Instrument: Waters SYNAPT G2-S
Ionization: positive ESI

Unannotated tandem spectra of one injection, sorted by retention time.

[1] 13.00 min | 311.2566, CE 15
135.003; 100 | 177.067; 69 | 189.127; 77 | 209.796; 100 | 219.018; 100 | 243.089; 81 | 253.161; 92 | 287.010; 58 | 311.261; 62

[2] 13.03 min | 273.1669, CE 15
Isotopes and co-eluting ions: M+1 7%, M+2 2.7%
128.053; 12 | 133.928; 17 | 135.054; 10 | 171.058; 11 | 175.098; 13 | 193.002; 11 | 194.096; 11 | 202.124; 11 | 215.130; 10 | 225.066; 12 | 227.119; 10 | 231.159; 12 | 233.101; 9 | 242.159; 11 | 249.095; 14 | 269.009; 9 | 269.241; 14 | 273.168; 100

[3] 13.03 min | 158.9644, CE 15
115.056; 46 | 121.072; 37 | 121.089; 37 | 128.065; 100 | 132.079; 73 | 143.077; 46

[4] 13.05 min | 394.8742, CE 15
122.926; 37 | 148.087; 63 | 154.963; 68 | 158.967; 83 | 160.087; 49 | 173.074; 46 | 184.890; 66 | 270.021; 68 | 290.163; 46 | 352.107; 100 | 353.245; 49 | 386.044; 44

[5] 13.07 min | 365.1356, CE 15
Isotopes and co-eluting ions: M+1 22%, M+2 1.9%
108.069; 71 | 125.833; 62 | 155.191; 57 | 175.827; 53 | 197.125; 61 | 207.035; 57 | 209.925; 53 | 227.836; 80 | 243.136; 66 | 252.064; 91 | 275.332; 66 | 289.285; 62 | 293.998; 70 | 314.917; 100 | 330.070; 62 | 338.332; 57 | 345.309; 59 | 359.250; 73

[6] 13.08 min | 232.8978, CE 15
132.081; 73 | 136.090; 41 | 136.114; 41 | 145.076; 76 | 145.089; 70 | 149.887; 59 | 150.091; 43 | 152.110; 73 | 173.111; 92 | 173.982; 46 | 174.129; 87 | 189.143; 84 | 190.123; 73 | 190.139; 100 | 216.113; 51 | 218.136; 76

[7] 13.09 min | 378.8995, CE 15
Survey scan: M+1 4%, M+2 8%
120.084; 69 | 173.082; 100 | 186.911; 29 | 186.916; 44 | 202.121; 73 | 224.027; 33 | 255.020; 33 | 270.978; 31 | 279.092; 56 | 322.957; 44 | 346.671; 62 | 361.137; 60

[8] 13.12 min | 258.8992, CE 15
106.064; 43 | 116.991; 34 | 132.083; 100 | 133.075; 34 | 134.073; 61 | 147.075; 45 | 149.074; 32 | 164.070; 59 | 165.117; 50 | 176.068; 93 | 176.117; 57 | 200.110; 36 | 207.186; 52 | 213.151; 73 | 216.178; 70 | 242.094; 43 | 245.162; 34

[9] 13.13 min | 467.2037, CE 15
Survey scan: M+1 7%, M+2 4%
112.896; 29 | 114.894; 13 | 191.982; 10 | 198.964; 21 | 224.943; 16 | 234.984; 9 | 249.905; 8 | 295.061; 19 | 297.091; 9 | 297.246; 14 | 299.738; 14 | 311.091; 44 | 355.076; 15 | 358.159; 8 | 400.185; 9 | 425.059; 12 | 451.270; 8 | 467.202; 100

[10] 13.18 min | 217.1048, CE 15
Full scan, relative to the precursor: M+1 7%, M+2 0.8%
110.016; 31 | 115.050; 26 | 133.080; 100 | 144.081; 43 | 146.096; 31 | 147.010; 32 | 147.080; 29 | 147.091; 30 | 149.108; 21 | 150.102; 22 | 162.100; 22 | 179.071; 34 | 201.112; 43 | 217.107; 24

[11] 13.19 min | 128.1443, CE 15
100.114; 100 | 128.143; 75

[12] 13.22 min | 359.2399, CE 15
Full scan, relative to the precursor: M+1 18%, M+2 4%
135.003; 4 | 154.061; 4 | 186.918; 10 | 207.057; 4 | 226.947; 5 | 252.091; 9 | 255.156; 7 | 273.139; 4 | 284.049; 5 | 298.020; 4 | 308.784; 5 | 323.939; 5 | 325.990; 6 | 327.964; 7 | 334.104; 9 | 343.728; 3 | 356.783; 5 | 359.242; 100

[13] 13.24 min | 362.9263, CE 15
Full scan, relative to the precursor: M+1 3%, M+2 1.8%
147.079; 54 | 170.943; 100 | 226.955; 54 | 230.198; 36 | 233.084; 49 | 244.119; 59 | 263.103; 38 | 294.085; 38 | 321.084; 38 | 325.799; 41 | 344.300; 56 | 351.433; 79

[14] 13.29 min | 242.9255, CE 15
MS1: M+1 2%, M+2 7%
107.908; 60 | 108.965; 97 | 112.024; 74 | 115.911; 57 | 116.897; 55 | 118.095; 67 | 124.087; 60 | 136.088; 59 | 148.130; 59 | 152.995; 60 | 153.156; 59 | 172.085; 67 | 192.091; 100 | 201.043; 84 | 202.924; 64 | 212.034; 74 | 213.211; 64 | 214.910; 71

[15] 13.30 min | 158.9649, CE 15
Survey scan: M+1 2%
115.057; 36 | 116.057; 38 | 117.055; 44 | 122.071; 42 | 131.886; 100 | 132.086; 36 | 134.076; 60 | 143.074; 33 | 146.070; 33 | 154.943; 80

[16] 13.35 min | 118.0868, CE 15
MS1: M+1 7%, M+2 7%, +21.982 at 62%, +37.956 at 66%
100.009; 41 | 102.134; 100 | 102.909; 59 | 103.081; 41 | 104.862; 59 | 106.111; 48 | 107.124; 57 | 109.064; 45 | 110.025; 43 | 114.115; 48 | 118.088; 61

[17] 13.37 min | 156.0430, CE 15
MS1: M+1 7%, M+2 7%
104.955; 100 | 110.073; 47 | 117.961; 44 | 130.068; 47

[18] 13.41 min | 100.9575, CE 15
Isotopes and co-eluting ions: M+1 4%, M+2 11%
100.101; 100 | 100.772; 52 | 101.450; 50

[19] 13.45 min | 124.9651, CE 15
125.085; 100

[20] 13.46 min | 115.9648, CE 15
102.162; 100

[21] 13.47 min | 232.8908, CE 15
110.978; 71 | 116.919; 68 | 118.923; 50 | 120.955; 61 | 130.906; 50 | 132.900; 61 | 132.927; 50 | 133.907; 58 | 134.894; 47 | 144.082; 47 | 151.863; 61 | 152.903; 79 | 170.912; 55 | 177.922; 74 | 190.933; 100 | 198.890; 79 | 209.030; 53 | 220.814; 53

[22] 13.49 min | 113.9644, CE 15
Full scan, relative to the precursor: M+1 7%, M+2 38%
106.518; 59 | 107.339; 78 | 108.071; 100

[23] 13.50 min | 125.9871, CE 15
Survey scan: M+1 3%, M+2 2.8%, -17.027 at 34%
104.661; 100

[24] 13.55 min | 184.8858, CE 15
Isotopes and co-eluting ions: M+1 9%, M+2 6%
101.951; 64 | 102.891; 45 | 102.948; 58 | 102.954; 34 | 104.050; 40 | 105.944; 68 | 107.135; 52 | 113.074; 42 | 114.856; 68 | 128.138; 54 | 132.821; 74 | 138.014; 80 | 155.982; 100 | 158.113; 58 | 159.813; 74 | 171.104; 38 | 176.025; 68 | 182.025; 86

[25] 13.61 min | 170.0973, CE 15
101.941; 26 | 140.889; 39 | 170.097; 100

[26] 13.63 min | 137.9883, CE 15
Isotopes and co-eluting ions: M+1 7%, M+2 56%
101.128; 60 | 126.012; 93 | 126.978; 100 | 131.953; 50

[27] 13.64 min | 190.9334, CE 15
102.920; 66 | 104.958; 100 | 107.049; 51 | 109.905; 46 | 109.971; 57 | 132.905; 49 | 135.047; 74 | 150.103; 49

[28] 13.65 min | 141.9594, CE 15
100.959; 25 | 102.013; 33 | 139.525; 100

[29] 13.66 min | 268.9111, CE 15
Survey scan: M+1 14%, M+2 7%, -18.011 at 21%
112.955; 20 | 113.044; 35 | 122.952; 21 | 128.948; 27 | 132.903; 41 | 142.932; 34 | 148.924; 48 | 150.918; 100 | 156.895; 18 | 168.927; 26 | 169.922; 24 | 172.936; 18 | 174.148; 41 | 186.893; 25 | 186.938; 19 | 191.928; 26 | 214.913; 22 | 266.951; 29

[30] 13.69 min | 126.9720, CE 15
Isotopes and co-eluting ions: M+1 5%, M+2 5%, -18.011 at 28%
112.041; 33 | 120.128; 100

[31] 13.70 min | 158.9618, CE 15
112.955; 77 | 114.961; 36 | 116.048; 74 | 138.922; 57 | 139.894; 100 | 143.074; 36 | 157.089; 43

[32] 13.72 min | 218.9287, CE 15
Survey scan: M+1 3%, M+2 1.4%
106.959; 100 | 114.932; 31 | 118.922; 85 | 133.912; 91 | 136.934; 24 | 137.028; 28 | 138.960; 27 | 143.066; 27 | 148.041; 32 | 149.912; 44 | 149.928; 21 | 151.928; 21 | 178.913; 34 | 179.060; 24 | 189.025; 23 | 201.929; 28

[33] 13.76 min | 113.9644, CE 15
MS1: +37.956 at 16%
108.441; 100 | 109.393; 85

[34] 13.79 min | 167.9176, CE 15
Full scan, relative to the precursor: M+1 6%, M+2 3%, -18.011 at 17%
112.957; 100 | 113.963; 95 | 114.955; 25 | 130.968; 25 | 145.075; 28

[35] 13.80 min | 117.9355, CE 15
106.032; 100

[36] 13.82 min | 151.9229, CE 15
113.962; 84 | 116.083; 100 | 134.922; 66 | 146.864; 66 | 147.875; 97

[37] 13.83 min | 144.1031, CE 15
112.445; 46 | 144.101; 100

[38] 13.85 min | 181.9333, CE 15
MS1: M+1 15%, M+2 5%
100.934; 72 | 100.958; 52 | 125.053; 100 | 131.016; 72 | 154.045; 90

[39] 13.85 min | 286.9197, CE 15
127.906; 9 | 128.874; 18 | 129.900; 7 | 132.903; 7 | 157.904; 10 | 161.880; 13 | 170.864; 11 | 192.874; 16 | 209.874; 100 | 210.875; 12 | 211.869; 9 | 212.868; 12 | 227.884; 20 | 228.882; 8 | 229.874; 17 | 253.310; 7 | 255.287; 8 | 265.215; 11

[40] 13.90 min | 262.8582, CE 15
131.917; 22 | 132.904; 73 | 132.952; 15 | 133.913; 96 | 133.929; 19 | 151.925; 100 | 153.911; 15 | 156.891; 23 | 169.932; 24 | 173.934; 13 | 175.956; 25 | 179.893; 16 | 191.974; 19 | 196.921; 15 | 205.914; 19 | 206.876; 14 | 215.876; 19 | 217.852; 18

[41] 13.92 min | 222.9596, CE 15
101.950; 14 | 132.908; 23 | 133.909; 26 | 133.914; 82 | 138.968; 30 | 141.933; 19 | 143.854; 13 | 149.907; 100 | 150.915; 38 | 150.967; 13 | 151.923; 54 | 151.933; 22 | 163.957; 15 | 165.923; 18 | 167.917; 31 | 168.926; 16 | 183.931; 27 | 219.802; 16

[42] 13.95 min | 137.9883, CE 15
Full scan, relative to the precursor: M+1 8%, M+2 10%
102.033; 59 | 105.883; 49 | 108.970; 69 | 117.066; 100 | 117.890; 75

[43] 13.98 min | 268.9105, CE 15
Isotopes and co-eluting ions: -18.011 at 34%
112.926; 15 | 128.894; 11 | 132.904; 100 | 134.890; 16 | 148.918; 12 | 148.926; 24 | 149.908; 24 | 150.915; 17 | 167.917; 12 | 172.863; 24 | 174.905; 18 | 177.873; 18 | 180.865; 12 | 187.881; 13 | 203.892; 10 | 206.824; 13 | 210.881; 18 | 211.884; 32

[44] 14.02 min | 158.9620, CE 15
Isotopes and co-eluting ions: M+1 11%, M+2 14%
117.962; 56 | 128.063; 43 | 133.064; 25 | 134.309; 100

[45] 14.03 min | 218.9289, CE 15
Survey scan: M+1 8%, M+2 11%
114.961; 23 | 116.954; 15 | 118.921; 100 | 127.861; 17 | 128.915; 34 | 132.903; 13 | 136.928; 18 | 136.933; 33 | 138.966; 21 | 149.928; 18 | 150.913; 12 | 151.922; 19 | 170.868; 13 | 171.119; 13 | 192.851; 23 | 209.876; 38 | 216.081; 19 | 216.747; 17

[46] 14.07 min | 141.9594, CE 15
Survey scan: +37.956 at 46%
102.014; 48 | 107.607; 45 | 124.161; 100

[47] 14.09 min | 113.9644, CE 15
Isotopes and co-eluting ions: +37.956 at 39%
104.898; 32 | 110.452; 100

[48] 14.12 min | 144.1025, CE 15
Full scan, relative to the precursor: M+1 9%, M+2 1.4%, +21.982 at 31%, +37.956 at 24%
106.297; 26 | 144.104; 100

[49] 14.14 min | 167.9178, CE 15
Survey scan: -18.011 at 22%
102.971; 17 | 112.957; 100 | 141.949; 19 | 142.842; 23 | 152.986; 35 | 154.067; 26 | 154.082; 25 | 166.081; 20

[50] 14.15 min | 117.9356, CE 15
107.394; 100

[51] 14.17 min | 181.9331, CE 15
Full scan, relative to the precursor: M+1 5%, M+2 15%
143.043; 61 | 143.060; 68 | 147.014; 57 | 165.091; 100

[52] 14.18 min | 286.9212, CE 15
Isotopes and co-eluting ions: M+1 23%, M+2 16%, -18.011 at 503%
112.900; 4 | 149.908; 5 | 150.913; 7 | 172.864; 8 | 190.875; 5 | 192.868; 5 | 192.875; 7 | 209.873; 100 | 210.874; 7 | 210.881; 11 | 211.869; 7 | 212.872; 12 | 227.879; 8 | 227.884; 29 | 229.940; 4 | 233.856; 4 | 245.891; 7 | 282.813; 4

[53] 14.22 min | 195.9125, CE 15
100.106; 54 | 108.960; 45 | 120.952; 52 | 120.958; 46 | 122.949; 82 | 126.891; 47 | 138.072; 100 | 138.078; 36 | 141.827; 56 | 146.071; 38 | 154.072; 33 | 158.096; 47 | 158.170; 54 | 175.919; 42 | 181.957; 54

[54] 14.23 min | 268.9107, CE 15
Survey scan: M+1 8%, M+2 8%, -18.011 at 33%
122.018; 22 | 125.130; 15 | 132.903; 28 | 132.909; 17 | 133.154; 19 | 146.930; 12 | 166.933; 63 | 168.936; 15 | 172.860; 12 | 191.928; 15 | 192.877; 13 | 195.872; 20 | 205.881; 15 | 210.882; 100 | 212.869; 27 | 221.835; 12 | 230.233; 16 | 264.799; 15

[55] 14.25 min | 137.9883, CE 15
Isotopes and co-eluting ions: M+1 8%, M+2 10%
100.958; 97 | 133.559; 100

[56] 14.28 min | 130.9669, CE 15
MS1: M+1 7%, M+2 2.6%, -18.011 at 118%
104.578; 87 | 106.746; 95 | 107.255; 43 | 116.366; 100 | 118.137; 65 | 121.222; 41

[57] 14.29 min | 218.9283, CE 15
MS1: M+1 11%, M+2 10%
101.014; 72 | 115.056; 53 | 116.949; 46 | 118.921; 79 | 121.960; 100 | 128.064; 38 | 131.915; 41 | 132.046; 51 | 134.902; 54 | 143.075; 41 | 149.926; 100 | 162.918; 72 | 173.995; 54 | 176.986; 64 | 177.968; 92 | 181.053; 49 | 203.884; 43 | 209.872; 59

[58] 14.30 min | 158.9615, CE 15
129.070; 38 | 130.560; 81 | 147.131; 100

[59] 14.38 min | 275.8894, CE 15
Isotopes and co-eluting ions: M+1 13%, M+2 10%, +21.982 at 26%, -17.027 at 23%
128.873; 41 | 132.903; 64 | 133.913; 74 | 144.870; 53 | 150.919; 76 | 151.924; 100 | 162.919; 55 | 167.917; 96 | 167.922; 71 | 172.865; 57 | 174.867; 55 | 177.900; 62 | 195.916; 62 | 201.048; 71 | 202.048; 39 | 212.871; 36 | 221.105; 37 | 224.909; 67

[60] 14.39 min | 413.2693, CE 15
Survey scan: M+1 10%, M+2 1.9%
153.845; 51 | 186.869; 49 | 197.890; 49 | 241.294; 85 | 248.825; 66 | 249.832; 81 | 263.807; 54 | 278.792; 66 | 283.820; 63 | 284.824; 100 | 285.786; 85 | 289.272; 58 | 293.830; 63 | 309.787; 92 | 314.280; 90 | 355.804; 68 | 390.754; 66 | 390.897; 66

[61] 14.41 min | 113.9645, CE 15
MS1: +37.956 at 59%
105.297; 42 | 110.800; 100

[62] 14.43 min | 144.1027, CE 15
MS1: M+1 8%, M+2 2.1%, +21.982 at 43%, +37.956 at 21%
142.064; 19 | 144.102; 100

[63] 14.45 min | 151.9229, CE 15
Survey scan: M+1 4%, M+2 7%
114.202; 100

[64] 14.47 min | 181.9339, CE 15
101.918; 100 | 102.925; 65 | 107.912; 68 | 110.857; 43 | 116.972; 58 | 125.154; 82 | 164.872; 85 | 166.022; 67 | 167.914; 62

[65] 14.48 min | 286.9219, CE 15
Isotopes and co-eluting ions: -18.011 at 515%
128.875; 7 | 128.906; 8 | 129.921; 7 | 132.905; 12 | 157.899; 12 | 192.870; 27 | 209.874; 100 | 210.873; 17 | 210.881; 12 | 211.871; 17 | 212.873; 14 | 218.935; 6 | 226.892; 6 | 227.886; 16 | 229.872; 6 | 229.880; 7 | 229.895; 7 | 245.894; 7

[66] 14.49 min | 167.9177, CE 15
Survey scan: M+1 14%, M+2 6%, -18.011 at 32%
108.960; 14 | 112.957; 19 | 126.031; 27 | 142.898; 39 | 151.051; 12 | 157.975; 100

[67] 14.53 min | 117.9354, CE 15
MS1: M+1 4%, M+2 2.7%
117.060; 100

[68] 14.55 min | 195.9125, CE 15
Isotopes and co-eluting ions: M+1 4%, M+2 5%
112.863; 47 | 113.963; 44 | 116.984; 39 | 118.921; 71 | 122.951; 36 | 126.949; 23 | 133.170; 45 | 138.964; 79 | 141.976; 32 | 142.153; 45 | 145.055; 33 | 155.952; 100 | 166.199; 68 | 184.975; 32

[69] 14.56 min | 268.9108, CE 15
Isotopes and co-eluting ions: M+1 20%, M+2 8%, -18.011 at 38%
125.869; 21 | 132.904; 46 | 133.914; 22 | 134.897; 46 | 141.973; 27 | 148.924; 60 | 149.904; 41 | 149.909; 67 | 149.925; 28 | 155.857; 77 | 166.935; 41 | 192.870; 27 | 193.165; 25 | 205.002; 27 | 205.879; 33 | 210.878; 53 | 210.882; 100 | 249.825; 43

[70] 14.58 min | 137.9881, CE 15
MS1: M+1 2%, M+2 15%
99.990; 68 | 100.787; 100 | 111.997; 68

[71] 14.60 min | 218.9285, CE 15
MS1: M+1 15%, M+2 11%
114.960; 17 | 115.053; 17 | 118.923; 58 | 118.929; 37 | 128.058; 16 | 133.913; 53 | 136.934; 16 | 138.964; 34 | 150.914; 29 | 151.923; 23 | 152.895; 18 | 156.009; 16 | 159.923; 19 | 181.208; 17 | 187.155; 100 | 205.084; 36 | 216.207; 22

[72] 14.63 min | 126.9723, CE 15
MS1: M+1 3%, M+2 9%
101.770; 100

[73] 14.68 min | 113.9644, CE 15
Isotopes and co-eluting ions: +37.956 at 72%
106.071; 100 | 108.225; 38

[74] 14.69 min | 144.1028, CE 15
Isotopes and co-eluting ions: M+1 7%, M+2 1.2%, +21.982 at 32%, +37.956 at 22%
122.315; 46 | 144.102; 100
